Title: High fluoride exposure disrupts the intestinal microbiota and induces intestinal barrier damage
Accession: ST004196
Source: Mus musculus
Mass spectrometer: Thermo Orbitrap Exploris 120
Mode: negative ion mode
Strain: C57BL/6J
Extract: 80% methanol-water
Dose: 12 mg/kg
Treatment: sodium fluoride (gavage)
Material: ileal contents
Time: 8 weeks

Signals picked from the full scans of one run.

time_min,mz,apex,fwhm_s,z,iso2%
6.32,484.2609,4.4e5,2,-,-
6.32,328.1545,4.3e5,2,-,-
6.33,384.2565,9.9e5,2,1,-
6.33,477.3418,8.2e5,3,1,-
6.35,558.1977,1.9e6,2,1,11
6.35,424.2845,1.6e6,2,1,-
6.35,621.3995,1.2e6,3,1,7
6.35,494.2490,7.6e5,2,1,34
6.35,524.2097,3.7e5,2,1,-
6.35,450.2767,6.2e5,2,1,41
6.35,594.1741,4.6e5,2,1,43
6.36,153.8682,2.4e6,7,-,-
6.36,155.8652,1.7e6,6,-,-
6.36,514.2256,8.6e5,2,1,10
6.36,117.9284,3.0e6,6,-,-
6.37,420.1153,1.4e6,2,1,34
6.37,605.2941,1.1e6,4,1,48
6.37,715.2481,8.5e5,4,1,37
6.37,301.2166,6.2e5,3,1,-
6.37,615.3227,6.2e5,5,1,20
6.37,551.3063,6.0e5,7,1,21
6.37,686.3625,5.9e5,2,-,-
6.37,543.2253,5.4e5,2,-,-
6.37,100.9290,5.1e5,4,-,-
6.37,399.1470,4.2e5,2,-,-
6.37,430.1442,4.1e5,3,1,-
6.37,443.3003,2.9e6,2,-,-
6.37,449.1469,4.6e5,3,1,55
6.38,356.1856,1.8e6,2,1,-
6.38,390.3002,7.7e5,3,1,-
6.38,479.3367,5.3e5,2,-,-
6.38,433.3307,3.8e5,3,1,-
6.38,312.2536,1.9e6,2,1,-
6.38,544.2362,6.1e5,3,1,-
6.38,489.3111,4.4e5,2,1,20
6.39,412.1787,3.8e5,2,1,-
6.41,117.9284,2.7e6,1,-,-
6.41,594.3765,7.6e5,6,1,-
6.42,464.3135,2.6e6,6,-,-
6.42,424.2845,1.2e6,3,1,-
